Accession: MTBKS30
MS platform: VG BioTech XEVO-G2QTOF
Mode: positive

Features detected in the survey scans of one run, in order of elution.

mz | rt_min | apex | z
397.188 | 6.44 | 6.3e2 | -
625.254 | 6.45 | 5.7e2 | -
273.222 | 6.45 | 8.8e2 | 1
837.425 | 6.45 | 5.5e2 | -
393.316 | 6.45 | 7.2e2 | -
255.211 | 6.45 | 1.3e3 | 1
441.299 | 6.45 | 1.9e3 | -
680.399 | 6.45 | 8.2e2 | -
435.248 | 6.45 | 8.0e2 | -
283.173 | 6.46 | 6.3e2 | -
709.376 | 6.47 | 8.2e2 | -
453.259 | 6.48 | 8.6e2 | -
441.299 | 6.48 | 1.0e3 | -
267.168 | 6.49 | 1.6e3 | -
439.285 | 6.49 | 1.1e3 | -
455.279 | 6.49 | 6.2e2 | -
268.187 | 6.49 | 6.6e2 | -
425.303 | 6.50 | 1.2e3 | -
469.265 | 6.50 | 9.2e2 | 1
418.238 | 6.50 | 6.3e2 | -
1016.513 | 6.50 | 6.2e2 | -
999.541 | 6.50 | 7.8e2 | 1
978.558 | 6.50 | 5.9e2 | -
1016.542 | 6.51 | 8.2e2 | 1
426.307 | 6.51 | 6.6e2 | -
284.616 | 6.51 | 1.1e3 | -
977.561 | 6.51 | 1.1e3 | -
275.627 | 6.51 | 6.9e2 | -
960.541 | 6.51 | 6.3e2 | -
266.165 | 6.51 | 5.6e2 | -
1015.515 | 6.52 | 2.1e3 | 1
527.236 | 6.52 | 1.5e3 | -
171.100 | 6.52 | 9.3e2 | -
1000.536 | 6.52 | 6.1e2 | -
534.343 | 6.52 | 1.2e3 | -
451.252 | 6.52 | 5.9e2 | -
1015.478 | 6.52 | 6.3e2 | -
978.577 | 6.52 | 6.2e2 | -
143.071 | 6.52 | 1.6e3 | -
994.597 | 6.52 | 8.6e2 | -
284.607 | 6.52 | 6.3e2 | -
532.333 | 6.52 | 6.2e2 | -
294.199 | 6.52 | 1.5e3 | -
999.527 | 6.52 | 7.4e2 | -
418.250 | 6.52 | 5.7e2 | -
312.204 | 6.53 | 9.6e2 | -
171.095 | 6.53 | 5.5e2 | -
268.183 | 6.53 | 1.2e3 | -
995.589 | 6.53 | 8.0e2 | -
517.244 | 6.53 | 7.7e2 | -
959.551 | 6.53 | 1.2e3 | 1
977.542 | 6.53 | 7.4e2 | -
417.229 | 6.54 | 8.6e2 | -
959.568 | 6.54 | 7.4e2 | -
454.261 | 6.54 | 1.9e3 | 1
923.523 | 6.54 | 8.1e2 | -
284.613 | 6.54 | 5.9e2 | -
268.177 | 6.55 | 1.1e3 | -
472.271 | 6.55 | 7.1e2 | -
469.246 | 6.56 | 5.7e2 | -
455.273 | 6.56 | 6.8e2 | -
449.234 | 6.57 | 6.6e2 | -
488.303 | 6.57 | 6.3e2 | -
293.194 | 6.59 | 6.9e2 | -
415.223 | 6.59 | 8.6e2 | 1
454.261 | 6.60 | 6.4e2 | -
471.270 | 6.60 | 6.1e2 | -
452.247 | 6.60 | 6.0e2 | -
112.018 | 6.61 | 7.8e2 | -
471.277 | 6.61 | 5.7e2 | -
365.140 | 6.61 | 1.2e3 | -
433.236 | 6.61 | 1.5e3 | 1
365.146 | 6.62 | 9.8e2 | 1
158.961 | 6.62 | 7.8e2 | -
293.187 | 6.62 | 6.3e2 | -
311.204 | 6.62 | 6.0e2 | -
415.228 | 6.63 | 8.3e2 | -
265.160 | 6.63 | 7.8e2 | -
268.175 | 6.63 | 5.5e2 | -
487.277 | 6.63 | 7.5e2 | -
514.312 | 6.63 | 9.1e2 | -
111.020 | 6.63 | 1.8e3 | -
293.191 | 6.64 | 1.1e3 | -
551.230 | 6.64 | 1.0e3 | -
507.220 | 6.64 | 8.1e2 | -
533.224 | 6.64 | 9.2e2 | -
434.242 | 6.64 | 8.1e2 | -
201.164 | 6.64 | 6.5e2 | -
241.200 | 6.64 | 8.9e2 | -
265.163 | 6.64 | 6.6e2 | -
241.196 | 6.65 | 1.1e3 | -
471.272 | 6.65 | 7.4e2 | -
454.264 | 6.65 | 6.6e2 | -
486.286 | 6.65 | 1.5e3 | -
507.211 | 6.65 | 7.2e2 | -
415.221 | 6.65 | 6.5e2 | -
435.254 | 6.65 | 1.5e3 | 1
514.317 | 6.65 | 9.5e2 | 1
551.237 | 6.65 | 1.1e3 | -
265.158 | 6.65 | 8.8e2 | 1
434.245 | 6.66 | 8.1e2 | -
533.215 | 6.66 | 1.0e3 | -
285.185 | 6.67 | 7.7e2 | -
551.233 | 6.67 | 1.3e3 | -
488.298 | 6.67 | 5.7e2 | 1
287.237 | 6.67 | 8.2e2 | 1
609.276 | 6.68 | 8.0e2 | -
112.017 | 6.68 | 5.9e2 | -
269.226 | 6.68 | 6.9e2 | -
768.397 | 6.68 | 5.8e2 | -
504.291 | 6.69 | 8.2e2 | 1
777.843 | 6.69 | 7.3e2 | 1
810.431 | 6.69 | 6.7e2 | 1
1217.641 | 6.69 | 5.6e2 | -
671.344 | 6.69 | 1.8e3 | -
387.266 | 6.69 | 9.7e2 | 1
231.051 | 6.69 | 8.4e2 | -
788.351 | 6.70 | 1.3e3 | -
789.335 | 6.70 | 8.2e2 | 1
777.857 | 6.70 | 5.6e2 | -
777.830 | 6.70 | 1.3e3 | -
504.297 | 6.70 | 9.1e2 | -
776.343 | 6.70 | 7.6e2 | -
394.146 | 6.70 | 5.9e2 | -
692.343 | 6.70 | 5.6e2 | 1
487.269 | 6.70 | 1.2e3 | -
483.311 | 6.71 | 1.6e3 | 1
127.039 | 6.71 | 6.4e2 | -
692.372 | 6.71 | 1.0e3 | -
810.446 | 6.71 | 6.8e2 | -
777.837 | 6.71 | 1.6e3 | -
810.418 | 6.71 | 1.0e3 | -
265.159 | 6.71 | 7.8e2 | -
1249.692 | 6.71 | 6.1e2 | 1
707.367 | 6.71 | 5.9e2 | -
1235.637 | 6.71 | 5.6e2 | 1
407.291 | 6.71 | 7.5e2 | 1
123.080 | 6.71 | 7.3e2 | -
775.830 | 6.71 | 6.5e2 | -
1218.632 | 6.71 | 6.3e2 | 1
768.407 | 6.72 | 1.7e3 | -
778.335 | 6.72 | 1.3e3 | 2
469.264 | 6.72 | 9.3e2 | -
776.832 | 6.72 | 8.0e2 | -
251.181 | 6.72 | 7.1e2 | -
808.400 | 6.72 | 6.4e2 | -
997.444 | 6.72 | 5.9e2 | -
387.268 | 6.72 | 1.5e3 | -
819.428 | 6.72 | 1.1e3 | -
808.424 | 6.72 | 7.5e2 | -
1217.657 | 6.72 | 5.7e2 | -
1217.622 | 6.72 | 9.3e2 | 1
811.435 | 6.72 | 6.3e2 | -
776.332 | 6.72 | 1.0e3 | -
125.096 | 6.72 | 8.3e2 | -
672.343 | 6.72 | 7.7e2 | -
997.424 | 6.72 | 5.6e2 | -
777.335 | 6.73 | 1.9e3 | -
672.352 | 6.73 | 1.2e3 | -
170.089 | 6.73 | 8.6e2 | -
256.215 | 6.73 | 1.0e3 | -
426.305 | 6.73 | 7.8e2 | -
1199.609 | 6.73 | 6.4e2 | -
470.260 | 6.73 | 5.9e2 | -
501.322 | 6.73 | 9.1e2 | -
833.444 | 6.73 | 7.1e2 | 1
752.388 | 6.73 | 1.1e3 | 1
768.417 | 6.73 | 9.3e2 | -
768.349 | 6.74 | 6.8e2 | 1
449.234 | 6.74 | 5.6e2 | -
789.343 | 6.74 | 6.1e2 | 1
442.300 | 6.74 | 8.7e2 | -
470.264 | 6.75 | 6.5e2 | -
470.260 | 6.75 | 6.1e2 | -
527.205 | 6.75 | 6.2e2 | -
453.270 | 6.75 | 6.2e2 | 1
431.222 | 6.78 | 1.8e3 | 1
1011.464 | 6.78 | 1.1e3 | 1
145.049 | 6.78 | 1.1e3 | -
109.101 | 6.78 | 6.0e2 | -
1029.419 | 6.78 | 8.9e2 | -
213.039 | 6.78 | 8.0e2 | -
161.132 | 6.78 | 7.2e2 | -
586.051 | 6.78 | 6.1e2 | -
85.030 | 6.78 | 5.6e2 | -
485.254 | 6.78 | 1.5e3 | -
990.534 | 6.78 | 9.3e2 | -
461.094 | 6.78 | 8.6e2 | -
109.028 | 6.78 | 8.2e2 | -
533.311 | 6.78 | 7.6e2 | 1
543.177 | 6.78 | 6.2e2 | -
123.116 | 6.78 | 6.1e2 | -
431.217 | 6.79 | 1.3e3 | -
147.117 | 6.79 | 1.1e3 | 1
204.183 | 6.79 | 1.1e3 | -
119.085 | 6.79 | 6.1e2 | -
504.283 | 6.79 | 1.3e3 | -
1011.451 | 6.79 | 9.1e2 | 1
105.018 | 6.79 | 2.1e3 | -
1365.678 | 6.79 | 8.3e2 | -
479.104 | 6.79 | 6.7e2 | -
990.518 | 6.79 | 1.0e3 | -
527.220 | 6.79 | 8.2e2 | -
364.016 | 6.79 | 8.2e2 | -
319.984 | 6.79 | 6.2e2 | -
787.335 | 6.79 | 5.6e2 | -
1006.535 | 6.80 | 6.8e2 | -
85.028 | 6.80 | 6.1e2 | -
1029.409 | 6.80 | 6.0e2 | -
434.241 | 6.80 | 5.7e2 | -
510.237 | 6.80 | 6.1e2 | -
407.286 | 6.80 | 8.0e2 | -
1365.720 | 6.81 | 6.3e2 | -
439.277 | 6.81 | 6.4e2 | -
442.302 | 6.81 | 1.2e3 | 1
450.232 | 6.81 | 1.2e3 | -
600.322 | 6.81 | 1.0e3 | 1
387.267 | 6.81 | 5.8e2 | -
434.237 | 6.82 | 8.4e2 | -
766.411 | 6.82 | 9.4e2 | 1
256.214 | 6.82 | 5.7e2 | -
407.293 | 6.82 | 9.5e2 | -
766.389 | 6.82 | 6.5e2 | -
485.244 | 6.82 | 5.7e2 | -
435.253 | 6.82 | 2.0e3 | -
269.190 | 6.82 | 1.6e3 | -
417.240 | 6.83 | 6.0e2 | -
471.274 | 6.83 | 5.8e2 | -
488.301 | 6.83 | 9.5e2 | -
406.285 | 6.83 | 7.4e2 | -
455.279 | 6.84 | 1.5e3 | 1
112.018 | 6.84 | 7.1e2 | -
490.318 | 6.84 | 6.6e2 | -
311.202 | 6.84 | 7.8e2 | -
959.550 | 6.85 | 7.9e2 | -
941.554 | 6.85 | 7.0e2 | -
158.961 | 6.85 | 6.0e2 | -
751.373 | 6.85 | 6.5e2 | -
407.295 | 6.85 | 6.1e2 | -
269.186 | 6.86 | 8.5e2 | -
405.271 | 6.86 | 6.9e2 | -
266.630 | 6.86 | 6.8e2 | -
426.307 | 6.86 | 5.8e2 | 1
453.253 | 6.86 | 1.5e3 | -
750.382 | 6.86 | 7.0e2 | -
1014.492 | 6.86 | 6.9e2 | -
497.223 | 6.86 | 6.3e2 | -
285.184 | 6.86 | 6.0e2 | -
304.120 | 6.86 | 1.2e3 | 2
751.391 | 6.86 | 1.1e3 | -
284.109 | 6.86 | 7.9e2 | -
282.608 | 6.86 | 6.8e2 | -
274.619 | 6.86 | 6.2e2 | -
1018.564 | 6.86 | 6.0e2 | -
691.369 | 6.86 | 8.9e2 | -
506.240 | 6.86 | 1.3e3 | -
1237.645 | 6.86 | 7.2e2 | -
284.103 | 6.86 | 5.8e2 | -
959.564 | 6.87 | 6.0e2 | -
515.229 | 6.87 | 1.6e3 | 1
995.511 | 6.87 | 1.6e3 | -
284.604 | 6.87 | 1.2e3 | -
990.554 | 6.87 | 1.0e3 | 1
530.313 | 6.87 | 9.1e2 | -
1014.508 | 6.87 | 8.0e2 | 1
1245.143 | 6.87 | 7.8e2 | -
749.882 | 6.87 | 7.4e2 | 1
497.218 | 6.87 | 7.1e2 | -
759.861 | 6.87 | 1.7e3 | -
992.510 | 6.87 | 1.4e3 | -
506.741 | 6.87 | 8.4e2 | -
1477.818 | 6.87 | 5.8e2 | -
749.372 | 6.88 | 1.2e3 | -
634.328 | 6.88 | 7.8e2 | -
1244.644 | 6.88 | 6.1e2 | -
171.081 | 6.88 | 1.9e3 | 1
757.380 | 6.88 | 1.1e3 | -
1245.089 | 6.88 | 7.4e2 | -
151.075 | 6.88 | 7.3e2 | -
1246.129 | 6.88 | 9.6e2 | -
991.557 | 6.88 | 9.6e2 | -
958.538 | 6.88 | 1.4e3 | -
1003.993 | 6.88 | 1.2e3 | -
505.300 | 6.88 | 1.0e3 | -
107.085 | 6.88 | 9.1e2 | -
453.270 | 6.88 | 7.5e2 | -
940.520 | 6.88 | 1.5e3 | 1
993.504 | 6.88 | 1.5e3 | -
985.522 | 6.88 | 1.1e3 | 2
397.211 | 6.88 | 1.1e3 | -
1014.497 | 6.88 | 9.5e2 | -
303.184 | 6.88 | 9.3e2 | -
990.544 | 6.88 | 9.3e2 | -
1000.974 | 6.88 | 7.8e2 | -
619.326 | 6.88 | 6.9e2 | -
247.148 | 6.89 | 1.6e3 | -
984.520 | 6.89 | 8.4e2 | -
1246.639 | 6.89 | 7.4e2 | 1
996.529 | 6.89 | 7.4e2 | 1
901.489 | 6.89 | 1.9e3 | 1
416.226 | 6.89 | 1.2e3 | -
760.361 | 6.89 | 9.3e2 | 2
1246.623 | 6.89 | 7.3e2 | -
984.992 | 6.89 | 5.7e2 | -
973.904 | 6.89 | 1.9e3 | -
397.217 | 6.89 | 9.9e2 | -
921.510 | 6.89 | 8.0e2 | -
1476.826 | 6.89 | 6.5e2 | -
514.228 | 6.89 | 5.6e2 | -
655.350 | 6.90 | 1.7e3 | -
281.154 | 6.90 | 1.2e3 | -
637.339 | 6.90 | 1.7e3 | -
1246.143 | 6.90 | 1.0e3 | -
1004.499 | 6.90 | 6.7e2 | -
1462.780 | 6.90 | 1.1e3 | -
530.311 | 6.90 | 8.8e2 | -
1246.109 | 6.90 | 8.8e2 | -
919.482 | 6.90 | 1.5e3 | -
985.016 | 6.90 | 1.2e3 | -
1004.481 | 6.90 | 5.7e2 | -
992.506 | 6.90 | 1.7e3 | -
472.268 | 6.90 | 1.2e3 | -
1245.146 | 6.90 | 7.2e2 | -
518.312 | 6.90 | 6.4e2 | -
991.539 | 6.90 | 6.4e2 | -
1000.490 | 6.90 | 1.8e3 | -
749.376 | 6.90 | 1.2e3 | 2
416.231 | 6.90 | 1.1e3 | -
958.524 | 6.90 | 1.0e3 | -
263.142 | 6.90 | 9.8e2 | -
999.992 | 6.90 | 8.9e2 | -
151.075 | 6.90 | 8.2e2 | -
656.352 | 6.90 | 7.7e2 | -
638.341 | 6.90 | 6.6e2 | -
1018.608 | 6.91 | 1.9e3 | 1
975.451 | 6.91 | 1.8e3 | -
1246.125 | 6.91 | 1.2e3 | -
453.252 | 6.91 | 1.1e3 | -
211.113 | 6.91 | 7.0e2 | -
1000.994 | 6.91 | 1.9e3 | -
435.239 | 6.91 | 9.9e2 | -
1246.639 | 6.91 | 7.6e2 | -
472.263 | 6.91 | 7.0e2 | -
757.362 | 6.91 | 2.1e3 | -
985.519 | 6.91 | 1.3e3 | -
760.349 | 6.91 | 7.1e2 | -
741.382 | 6.91 | 5.7e2 | -
239.143 | 6.91 | 6.8e2 | -
993.483 | 6.91 | 6.3e2 | -
1476.820 | 6.91 | 6.3e2 | -
750.371 | 6.91 | 5.7e2 | -
995.522 | 6.92 | 1.3e3 | -
757.864 | 6.92 | 1.6e3 | -
1244.621 | 6.92 | 1.1e3 | 2
281.153 | 6.92 | 1.0e3 | -
1014.497 | 6.92 | 8.1e2 | -
902.497 | 6.92 | 7.8e2 | -
741.888 | 6.92 | 6.0e2 | 2
303.185 | 6.92 | 6.5e2 | -
1020.590 | 6.92 | 6.4e2 | -
760.862 | 6.92 | 5.9e2 | -
1000.497 | 6.92 | 1.6e3 | -
993.515 | 6.92 | 1.1e3 | 1
996.519 | 6.92 | 9.5e2 | -
515.732 | 6.93 | 1.1e3 | 1
263.144 | 6.93 | 7.0e2 | -
750.381 | 6.93 | 6.4e2 | -
994.014 | 6.93 | 6.1e2 | -
759.864 | 6.93 | 1.7e3 | -
990.554 | 6.93 | 1.1e3 | -
472.270 | 6.93 | 7.7e2 | -
506.239 | 6.93 | 1.4e3 | 2
304.122 | 6.93 | 9.9e2 | -
530.313 | 6.93 | 9.1e2 | -
518.311 | 6.93 | 5.7e2 | -
760.367 | 6.93 | 9.7e2 | -
516.234 | 6.93 | 9.2e2 | -
515.231 | 6.94 | 1.6e3 | -
759.845 | 6.94 | 5.6e2 | -
759.879 | 6.94 | 8.1e2 | -
506.223 | 6.94 | 7.2e2 | -
514.229 | 6.94 | 7.0e2 | 2
996.501 | 6.94 | 5.9e2 | -
498.256 | 6.94 | 5.7e2 | -
939.510 | 6.94 | 9.8e2 | -
284.111 | 6.94 | 9.5e2 | -
516.220 | 6.94 | 6.6e2 | -
497.217 | 6.94 | 7.9e2 | 2
565.210 | 6.94 | 9.1e2 | -
506.734 | 6.94 | 6.8e2 | 1
757.375 | 6.94 | 6.2e2 | 2
304.120 | 6.94 | 1.2e3 | 2
1014.508 | 6.94 | 5.9e2 | -
749.875 | 6.95 | 5.7e2 | -
284.604 | 6.96 | 1.3e3 | -
274.619 | 6.96 | 6.3e2 | -
282.606 | 6.96 | 8.5e2 | -
266.632 | 6.96 | 5.8e2 | -
957.543 | 6.96 | 6.5e2 | -
970.494 | 6.96 | 7.3e2 | -
